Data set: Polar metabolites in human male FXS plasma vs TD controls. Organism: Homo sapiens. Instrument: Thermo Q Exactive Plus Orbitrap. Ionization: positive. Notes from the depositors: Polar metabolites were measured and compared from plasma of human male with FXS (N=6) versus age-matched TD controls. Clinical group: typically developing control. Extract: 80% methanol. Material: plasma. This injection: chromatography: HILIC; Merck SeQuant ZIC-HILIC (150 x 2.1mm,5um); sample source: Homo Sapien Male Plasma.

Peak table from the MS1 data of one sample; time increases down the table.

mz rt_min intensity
283.175 1.35 4.3e4
220.108 1.35 4.0e4
169.061 1.35 3.8e4
127.087 1.38 5.1e5
219.087 1.38 4.2e4
163.133 1.38 3.7e4
206.067 1.40 5.7e4
326.280 1.40 5.6e4
193.108 1.40 5.2e4
428.275 1.40 4.7e4
196.097 1.40 3.8e4
136.056 1.42 6.3e4
178.097 1.42 6.0e4
206.092 1.42 5.0e4
132.056 1.42 4.8e4
157.061 1.45 4.2e4
154.050 1.45 4.1e4
270.109 1.45 3.8e4
163.075 1.45 3.8e4
157.045 1.45 3.6e4
130.106 1.45 3.5e4
214.099 1.47 4.5e4
123.067 1.47 4.0e4
200.092 1.50 5.9e4
119.118 1.50 4.9e4
142.105 1.50 4.2e4
224.103 1.50 3.7e4
278.903 1.50 3.5e4
147.080 1.50 3.4e4
175.098 1.52 5.5e4
135.092 1.52 5.4e4
164.067 1.54 6.0e4
168.149 1.54 4.2e4
115.070 1.54 4.1e4
203.081 1.54 3.5e4
127.087 1.57 4.9e5
178.114 1.57 9.7e4
210.196 1.57 6.7e4
122.086 1.57 6.3e4
208.133 1.57 6.3e4
165.077 1.57 5.6e4
230.102 1.57 5.2e4
196.133 1.57 5.1e4
223.165 1.57 5.0e4
206.129 1.57 4.9e4
178.086 1.57 4.8e4
388.341 1.57 4.5e4
87.044 1.57 4.3e4
145.985 1.57 3.6e4
163.133 1.57 3.5e4
192.138 1.59 2.0e5
204.138 1.59 1.1e5
224.139 1.59 5.7e4
222.148 1.59 5.6e4
138.091 1.59 5.4e4
177.113 1.59 5.3e4
179.119 1.59 4.7e4
177.139 1.59 4.6e4
212.084 1.59 3.6e4
178.133 1.62 1.1e5
75.056 1.62 5.3e4
212.104 1.62 5.1e4
176.082 1.62 4.9e4
127.039 1.62 4.7e4
393.297 1.62 3.9e4
326.280 1.62 3.4e4
100.051 1.64 6.3e4
136.067 1.64 5.7e4
245.149 1.64 5.4e4
199.217 1.66 1.3e5
208.023 1.66 1.0e5
118.082 1.66 7.1e4
154.050 1.66 4.5e4
164.118 1.66 3.7e4
104.037 1.69 5.1e4
184.144 1.69 4.8e4
128.090 1.69 4.7e4
178.116 1.71 8.9e4
339.373 1.71 5.5e4
237.163 1.71 4.1e4
211.180 1.74 1.3e5
339.311 1.76 1.3e5
563.428 1.79 4.8e5
640.550 1.79 4.5e5
635.464 1.79 4.0e5
615.459 1.79 2.3e5
597.448 1.79 1.5e5
622.540 1.79 1.2e5
904.589 1.81 4.6e5
594.508 1.81 3.1e5
520.354 1.81 2.8e5
633.448 1.81 2.6e5
596.523 1.81 2.4e5
608.488 1.81 2.1e5
581.513 1.81 2.0e5
553.482 1.81 1.9e5
568.493 1.81 1.6e5
887.561 1.81 1.4e5
542.478 1.81 1.3e5
569.476 1.81 1.2e5
